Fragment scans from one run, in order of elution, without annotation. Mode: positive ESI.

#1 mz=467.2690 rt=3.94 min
137.0575|49  163.1091|46  169.0629|48  171.1683|32  191.1427|49  201.0947|30  203.0616|28  205.1206|39  206.1554|40  216.9747|35  227.1260|33  241.0735|30  251.1243|31  267.1521|34  289.1765|33  299.1492|34  307.1411|39  322.8620|30  343.1753|41  347.1863|37  349.1969|26  351.2207|48  364.1197|30  365.1940|39  369.1747|35  396.0364|32  409.1270|30  410.6645|37  411.2690|23  421.2138|31  427.2409|26  433.2489|22  454.5412|39  465.2567|48  465.3403|30  467.2645|100

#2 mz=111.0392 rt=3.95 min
88.0205|11  98.2461|17  98.5122|100  99.0141|56  99.3824|13  99.5312|40  108.5338|43

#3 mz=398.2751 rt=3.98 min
99.0437|8  103.0747|22  109.0666|9  111.0835|11  128.8792|7  147.0987|44  157.0849|8  165.1081|9  169.1170|9  173.1217|8  175.1048|7  181.0791|8  191.1252|10  193.1279|8  197.0751|9  209.1488|11  233.0420|8  237.1018|9  317.1965|7  323.2083|8  333.1259|7  341.2223|10  347.1824|8  353.0969|9  361.1552|8  361.2761|8  363.2474|9  365.2185|11  375.6579|10  376.9922|8  379.3001|7  383.2011|12  385.1884|8  396.2141|9  396.2419|8  398.2746|100

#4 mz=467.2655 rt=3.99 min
95.0469|46  126.0245|43  137.9059|51  139.0545|71  145.0678|41  155.1103|39  165.0917|49  193.0464|29  227.1288|34  245.1399|39  246.1244|39  258.1569|25  263.1218|38  271.0980|36  277.1111|28  291.1064|45  292.1690|35  298.1080|34  307.2245|36  309.1684|36  322.2226|34  332.0492|27  351.1720|27  357.1917|36  377.1879|28  385.2235|28  397.1565|27  439.2692|37  446.0701|31  448.2982|31  449.2816|40  450.2829|39  451.2283|28  464.2556|37  465.2403|62  467.2718|100

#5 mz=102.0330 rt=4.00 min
88.0232|100  97.0276|56  100.0334|64

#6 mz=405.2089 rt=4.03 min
97.0987|36  125.0593|38  126.0669|34  149.0941|45  156.9903|32  172.1032|42  181.0471|46  183.0992|32  189.1169|49  199.0952|32  203.1323|31  204.1848|32  210.0843|36  217.1060|36  218.1152|38  221.0818|31  227.1284|44  237.1234|32  245.1465|100  253.0464|40  270.1725|38  277.1410|32  294.0887|45  296.1618|31  298.1974|42  300.1023|28  307.1096|42  342.1631|28  345.1445|33  370.2598|34  373.2071|46  385.2288|38  387.2051|50  388.1947|38  389.2883|32  399.2234|40

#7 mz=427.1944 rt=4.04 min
101.0641|24  102.0618|24  123.0760|21  133.0974|19  147.1271|25  150.1080|23  153.0917|20  157.0800|19  167.0681|25  185.0898|17  205.1233|23  208.0664|28  211.0623|21  225.1499|16  229.0805|23  233.1514|26  241.0610|19  244.7698|17  251.1399|25  253.1549|23  255.1791|19  291.1201|19  305.1791|19  325.1735|18  329.0710|22  363.1718|17  368.0182|16  380.1137|32  388.1791|16  391.2318|20  393.1811|28  393.2166|15  407.2352|26  408.2066|22  409.2515|25  425.2084|100

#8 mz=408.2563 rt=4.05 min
95.0449|56  110.1051|55  125.0067|42  125.0956|50  129.0937|38  141.0897|43  152.1118|40  157.0819|44  163.0759|43  175.0971|60  182.0461|43  189.1164|62  190.1133|53  196.1329|40  199.1316|50  199.9235|49  213.1154|44  229.1647|47  245.1368|98  248.0995|38  249.0712|45  263.1606|51  273.1509|53  279.1634|37  287.0808|56  287.1953|61  307.1548|74  318.2348|51  355.2202|88  357.2556|38  367.1452|48  371.2017|42  373.2247|100  389.1117|58  391.1771|55  391.2567|40

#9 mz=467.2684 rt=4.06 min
97.0301|25  99.0437|49  137.0597|41  158.1231|40  160.1167|40  167.1245|31  181.0444|37  188.9173|51  197.1169|37  211.1460|32  213.1119|100  225.0723|39  227.1318|24  235.0767|41  248.0745|34  248.1371|29  249.0712|38  252.1238|43  277.1244|35  297.1581|32  309.1479|27  351.2168|33  367.2100|41  382.9444|32  393.2007|44  403.1374|36  408.2225|25  431.2358|29  432.2227|29  434.1180|36  437.2425|32  449.2500|29  450.2534|41  460.1101|26  465.2556|33  465.3143|43

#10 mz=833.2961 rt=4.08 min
115.0341|38  169.1041|44  175.0391|39  181.0845|57  193.0299|39  203.1124|42  205.0452|40  217.1152|48  221.1142|41  221.1852|41  239.0527|40  294.0785|42  333.1732|38  341.1893|49  379.0795|52  387.0674|38  388.1476|38  388.2456|62  397.0813|46  414.1200|54  427.2736|38  453.1434|44  454.0833|46  465.2672|39  491.1925|66  494.4229|53  522.2999|45  566.2258|48  568.2134|38  599.2187|47  705.2460|45  714.2495|38  808.0097|41  813.4406|38  831.2930|100  833.2926|95

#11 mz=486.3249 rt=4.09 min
98.8993|13  101.0580|13  103.0751|52  115.0746|9  121.0991|11  123.0429|12  135.0424|10  173.1191|17  174.0909|9  180.0800|13  213.0858|11  227.1258|14  239.0619|11  244.0580|12  256.1358|13  265.1638|10  301.1603|14  312.1080|11  313.2681|16  323.1011|16  340.1362|15  341.0974|12  352.0891|14  355.1507|11  384.1162|14  403.2451|10  405.2236|10  406.2567|15  425.1434|12  425.2213|10  427.2529|10  448.2771|13  452.6610|9  453.2829|10  467.2664|10  486.3277|100

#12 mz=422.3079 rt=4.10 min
91.0526|43  109.0999|29  123.0407|29  125.0533|38  149.0527|38  155.1029|45  162.9871|50  168.0742|35  193.1183|32  202.1078|39  213.1612|29  229.1469|100  230.1438|48  231.1612|31  243.1302|29  247.1561|57  249.2155|28  261.1070|46  262.1328|30  265.1184|33  269.1728|43  277.2170|39  285.1506|39  291.0250|30  293.2131|32  316.9664|33  351.2518|34  363.2057|35  368.2507|37  369.2623|78  369.3081|38  375.2303|49  385.1689|28  395.2294|37  406.1646|37  420.2063|30

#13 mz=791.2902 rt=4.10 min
137.0574|49  143.0849|43  151.0594|43  161.0538|48  167.0672|81  174.0620|53  191.0711|38  193.0796|43  207.0611|39  209.0783|100  233.0905|38  235.0767|43  240.0742|41  245.9000|39  247.0672|38  264.0772|42  269.0006|42  302.0822|43  307.0886|44  319.1717|47  327.1243|42  335.0907|44  339.1140|42  356.1213|39  368.1095|47  385.1331|43  419.0945|38  419.2410|39  427.2817|43  454.1891|38  475.2208|42  527.1039|38  684.7495|38  763.1955|49  766.9566|45  791.2813|47

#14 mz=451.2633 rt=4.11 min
80.9504|42  119.0840|33  126.1026|47  126.1473|33  159.1196|39  178.1723|42  185.0978|27  207.0468|47  209.0769|49  217.1737|39  219.1380|31  236.0989|37  249.0931|31  260.9978|25  271.1569|36  283.1902|25  305.1465|39  309.1719|33  311.2131|25  312.2274|71  333.1876|29  335.1900|28  343.1971|27  345.1776|28  352.2159|25  356.1217|26  386.1488|29  391.8340|36  393.2125|28  406.6575|34  418.2566|51  433.2524|40  448.2393|27  449.2133|58  449.2493|79  451.2663|100

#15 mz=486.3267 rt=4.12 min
103.0727|81  143.1063|16  147.1053|19  180.1360|12  199.0699|12  199.1428|14  203.1407|9  208.1323|14  222.0137|17  234.1540|12  249.1433|13  263.1572|11  268.1600|10  271.0970|27  272.1037|14  303.1957|13  313.1027|16  321.2028|13  327.1407|17  341.1524|11  345.0742|9  352.1338|11  354.1361|20  356.0916|18  369.2393|12  375.2572|12  381.1762|11  412.1681|10  418.9195|17  424.1806|15  435.2535|10  435.3074|18  451.2716|17  453.6554|16  471.2860|18  486.3272|100

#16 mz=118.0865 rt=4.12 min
79.3433|2  118.0861|100

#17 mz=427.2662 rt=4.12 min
95.0546|26  140.0643|34  147.0836|39  147.1174|37  156.0774|27  167.0705|34  219.1321|30  241.0794|33  243.1736|31  247.1672|40  267.1128|30  320.1135|31  322.1476|30  335.1863|24  335.2191|33  345.7946|28  357.2067|24  374.1989|28  377.2276|30  377.2701|31  379.0755|29  379.2032|23  383.0688|27  389.3391|28  395.2412|25  395.2768|29  395.8580|33  404.1117|36  408.2987|35  410.2774|60  411.2928|29  417.1107|29  425.1765|31  425.2130|28  425.2848|46  427.2638|100

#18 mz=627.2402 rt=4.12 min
121.0969|29  123.0826|32  125.0644|36  129.0643|34  133.0652|60  137.0620|25  137.0946|24  154.0598|31  166.0904|28  167.0688|42  175.0706|24  177.0507|49  185.0788|33  191.0656|30  200.0584|27  209.0789|100  245.1399|26  267.1027|27  267.1843|30  313.0816|26  317.1398|25  323.1796|28  327.1351|29  339.1982|34  351.2688|28  372.1137|26  391.3264|30  396.1508|26  398.7387|25  405.1635|27  408.1099|27  444.1784|32  446.2044|25  612.3509|28  623.4149|30  625.2527|25

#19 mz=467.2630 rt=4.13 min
95.0875|51  101.0640|55  121.0390|64  133.1019|58  135.0747|51  157.0849|53  164.1133|57  225.1109|55  229.1255|47  245.1380|48  253.0968|71  266.1390|46  271.0750|88  279.0869|51  285.9937|65  309.0215|44  309.1334|52  309.1788|47  311.1815|44  333.1367|44  347.0045|51  374.2297|66  378.9749|55  380.1096|45  400.1412|60  413.0565|55  413.3071|82  431.2686|100  438.2531|55  447.2405|66  448.1887|46  449.2559|58  451.2662|60  453.2744|63  461.2364|54  464.6583|48

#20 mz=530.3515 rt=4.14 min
89.0624|19  103.0754|57  121.1079|26  123.0407|24  123.0760|25  125.0578|20  131.1027|21  141.0897|21  146.0921|19  147.0957|24  173.0616|22  199.1457|20  261.0396|24  262.9155|20  268.2025|20  271.1766|25  301.0997|24  314.2365|23  327.2020|20  371.1328|20  387.1769|19  408.8413|20  414.8566|21  419.8519|22  461.2878|22  475.2599|28  476.3093|21  477.1861|27  477.3318|20  479.3338|22  491.2806|20  493.2688|23  493.3052|25  499.1729|22  514.3388|24  530.3535|100

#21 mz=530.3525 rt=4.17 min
95.0140|24  109.0999|28  134.0693|29  135.1164|30  137.1366|32  143.1016|29  188.9147|27  192.1333|26  195.1014|34  203.1805|27  229.1497|26  234.1663|38  239.0559|35  243.8811|33  251.1935|26  258.1027|25  279.1701|26  295.1484|24  298.1322|29  300.0885|33  301.0949|26  305.0923|35  327.0834|24  337.1548|26  347.1158|28  354.9336|24  355.1659|31  359.1256|36  381.0833|24  417.1719|28  460.3192|25  477.2470|29  495.2942|25  509.5216|28  527.1913|24  530.3476|100

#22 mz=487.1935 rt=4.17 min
95.0837|47  133.0653|48  137.0947|41  144.1212|52  165.0519|39  167.0743|49  175.1102|51  177.0503|43  178.0594|43  180.0774|54  189.1224|46  197.9189|55  199.0055|41  209.1115|40  214.9297|46  226.1114|42  227.1738|55  246.1589|39  249.1434|45  249.1873|45  261.1018|78  271.0998|42  278.1877|39  279.1967|42  309.1091|43  325.1447|100  327.1409|58  429.7427|41  443.1612|40  451.2411|43  462.8049|55  469.2421|41  473.2945|43  476.3484|39  484.2926|39  485.2816|46

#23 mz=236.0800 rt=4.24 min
87.0440|11  124.0461|17  133.0492|8  133.1042|13  155.0670|16  159.0519|17  173.0799|12  183.1367|10  204.0853|17  211.1112|19  214.1100|15  217.1385|9  219.1557|13  236.0812|100

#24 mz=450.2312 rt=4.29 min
101.0580|33  110.1030|28  119.0840|25  122.0834|24  155.0681|48  164.1210|31  180.1120|22  201.0636|41  212.1466|30  224.1100|25  225.1108|30  225.1349|26  229.1346|24  233.0845|31  246.1526|23  253.1570|24  261.1263|22  267.1552|22  279.0637|24  285.0634|27  291.1485|46  308.2149|24  314.1484|27  338.1958|28  339.2019|28  392.8421|43  394.8581|30  405.1556|37  412.7012|33  413.2587|33  432.2478|22  433.2112|100  434.2329|47  434.3210|28  448.2658|33  450.2257|52

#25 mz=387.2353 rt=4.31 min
105.0354|27  123.1135|33  125.0933|32  130.0486|32  137.0551|44  151.0887|35  160.0337|30  166.0930|18  175.0995|40  181.0470|42  189.1086|39  195.0986|22  205.1232|21  232.1112|35  245.1306|40  251.0579|29  255.1116|35  264.0804|29  269.1800|33  283.0730|21  313.0464|28  324.1059|37  331.2020|27  342.1446|22  343.1160|29  349.2108|23  351.1794|31  354.1997|33  359.1857|44  366.0869|37  367.1070|42  367.2442|26  369.2021|36  371.2169|32  385.2586|24  387.2385|100

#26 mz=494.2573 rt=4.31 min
95.0507|35  114.1041|39  129.0530|32  137.0597|30  141.1747|27  155.0716|92  156.0724|30  183.1098|32  217.1414|28  249.1433|28  261.1102|26  265.0763|26  267.1193|26  269.1604|27  271.1627|33  283.2035|25  285.0633|30  294.0920|33  309.1683|25  310.1653|26  325.1016|27  327.1552|34  345.1628|36  357.1315|26  389.1704|29  389.1979|34  433.2119|26  441.2410|28  452.2803|31  459.2628|26  459.3001|39  466.2452|29  477.2352|100  486.2131|28  490.2852|26  494.2548|77

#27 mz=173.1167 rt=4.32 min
99.0101|20  107.0847|30  109.1144|7  110.0988|29  156.0004|29  173.1151|100

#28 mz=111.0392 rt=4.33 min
87.0013|63  88.0220|72  93.9588|53  96.0106|100  97.0223|25  99.0119|87  99.0892|26

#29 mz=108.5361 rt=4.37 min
89.5094|38  96.0087|53  96.8070|5  98.5097|100  98.9587|30  101.4842|17

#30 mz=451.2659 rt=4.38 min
109.0687|59  125.0578|48  138.0670|49  155.0683|38  205.0635|38  210.1015|48  235.1255|46  237.1570|45  245.1773|79  248.1308|32  257.1007|57  257.1326|39  262.1618|41  278.2242|43  291.1302|35  292.1521|43  295.2250|32  306.1835|61  333.1672|55  333.2167|35  337.1218|49  341.0314|39  361.1590|55  377.2007|43  395.2097|40  400.2527|40  406.1205|42  416.2384|48  417.2287|32  419.2045|41  432.2023|47  433.2080|54  433.2527|32  433.3272|44  449.2000|43  449.2504|100

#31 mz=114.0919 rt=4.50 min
114.0917|100

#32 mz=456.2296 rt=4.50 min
81.0703|41  91.0716|45  124.0882|42  131.0503|37  133.0974|46  166.0494|30  189.0868|31  192.0754|31  210.1390|39  213.1032|32  219.0998|35  227.1358|38  234.0628|48  239.1634|49  240.1020|39  285.1338|30  286.9124|31  290.0898|38  297.1581|35  298.1321|39  309.2942|31  312.3715|36  327.2091|37  339.2202|37  347.2268|41  371.2323|46  377.2162|33  394.9608|33  419.2817|31  423.1414|32  423.2600|31  441.2126|34  447.7596|37  454.2188|38  454.4010|31  456.2268|100

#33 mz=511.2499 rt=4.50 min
135.0817|29  135.1210|45  137.0574|30  161.0917|29  189.1086|26  191.1013|34  193.1155|29  193.1597|28  207.1383|31  211.1084|31  214.1085|30  216.0765|30  239.1449|31  240.2356|43  247.0266|28  251.1367|27  253.0748|29  265.1735|30  269.1833|40  276.1919|26  279.1301|26  309.1684|36  310.0849|40  312.1502|36  316.1317|27  320.9214|29  322.1727|33  337.1912|34  353.1754|28  459.2704|42  495.2914|26  498.5334|30  502.5541|31  507.5220|30  509.3076|29  511.2558|100

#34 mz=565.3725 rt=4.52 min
135.0447|32  140.0690|79  163.0733|39  167.0771|38  171.0979|32  177.1177|51  183.1017|35  190.0831|30  202.1021|30  219.1262|28  223.0902|28  223.1318|28  227.1227|29  228.1485|51  249.1445|32  250.1264|36  270.8852|28  283.0529|37  302.9119|45  303.1126|32  350.1891|39  377.1465|31  392.2235|34  395.4784|35  405.2155|28  437.2299|28  448.2602|28  503.8606|34  527.2863|37  530.2943|28  545.3837|28  562.2968|28  562.3334|29  563.3448|70  563.4230|32  565.3707|100

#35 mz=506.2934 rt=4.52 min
102.0657|100  137.1295|85  148.0811|54  154.0919|60  193.0878|48  205.0150|65  205.0833|49  209.1143|65  243.1271|66  245.1380|88  249.0146|66  261.1487|76  264.1417|72  281.1397|75  281.2231|70  283.1522|57  291.9753|65  301.1602|70  301.2155|56  320.6757|78  326.2173|52  367.2517|49  399.1596|64  425.3278|88  429.2563|54  431.2645|58  450.2532|56  453.2320|79  454.2399|48  455.2446|55  455.3294|55  471.2674|52  473.2544|58  503.2584|52  503.3003|58  504.3186|76

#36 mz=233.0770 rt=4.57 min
155.0683|46  171.0902|48  173.0807|100  200.0585|38  211.1200|58  212.1032|14  212.2248|15  215.1250|49  216.1350|40  217.1120|60  217.1386|48  217.8540|31  218.1064|44

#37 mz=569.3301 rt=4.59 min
115.0768|42  127.0712|42  131.0687|58  133.0883|36  143.1088|40  179.1530|45  190.1190|43  195.0988|46  204.1026|29  227.1230|36  227.1620|34  243.0437|37  276.1723|62  280.2209|37  283.1871|32  290.0968|38  293.1930|34  319.1507|51  335.2195|38  353.2243|29  365.1979|33  366.0646|38  404.1483|32  404.2162|30  416.2834|33  461.2925|29  475.8413|28  496.2241|30  519.3196|38  525.1756|29  531.3027|38  566.3137|34  566.3621|81  567.2713|27  567.3804|100  567.4797|27

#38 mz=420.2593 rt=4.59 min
116.0663|43  134.0487|41  143.1093|52  145.0512|59  154.1242|39  160.0867|34  171.1025|81  181.0552|37  189.1090|95  197.1143|42  197.1590|44  207.1357|35  213.1441|36  224.0447|38  227.1261|68  245.0375|35  265.0152|34  266.0939|43  278.0818|41  299.1630|36  302.2173|50  303.2515|37  304.0794|48  307.2980|48  342.1193|43  347.1864|36  363.2213|50  369.2337|60  370.2222|48  371.1867|34  375.2346|51  387.2413|100  388.2428|39  395.1113|40  404.2362|42  418.1960|40

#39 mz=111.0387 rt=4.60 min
82.0273|29  88.0221|59  93.0650|36  96.0077|50  97.0302|100  98.8797|13  99.0102|35  100.0514|9

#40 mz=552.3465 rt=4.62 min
89.0605|81  107.0828|65  155.1253|51  177.0597|61  195.1015|63  197.0780|57  207.0784|61  207.1413|67  221.0937|100  229.0806|51  238.0795|71  259.1226|55  275.2084|52  284.1111|66  290.2117|53  292.1557|53  307.1934|57  327.1159|52  335.1789|58  336.0024|59  345.2481|70  351.1239|58  363.1530|53  364.2411|54  381.1766|53  395.2061|72  404.9359|55  516.3113|52  517.1518|67  517.1970|71  519.4962|72  529.4987|83  534.2944|57  540.5112|64  542.1578|52  550.3193|78

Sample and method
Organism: Homo sapiens
Acquired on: maXis
Run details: treatment: personal products resumed; method: C18 positive ESI, maXis Q-TOF; material: skin swab, Arm; clinical group: healthy; time: week 8.5
Project: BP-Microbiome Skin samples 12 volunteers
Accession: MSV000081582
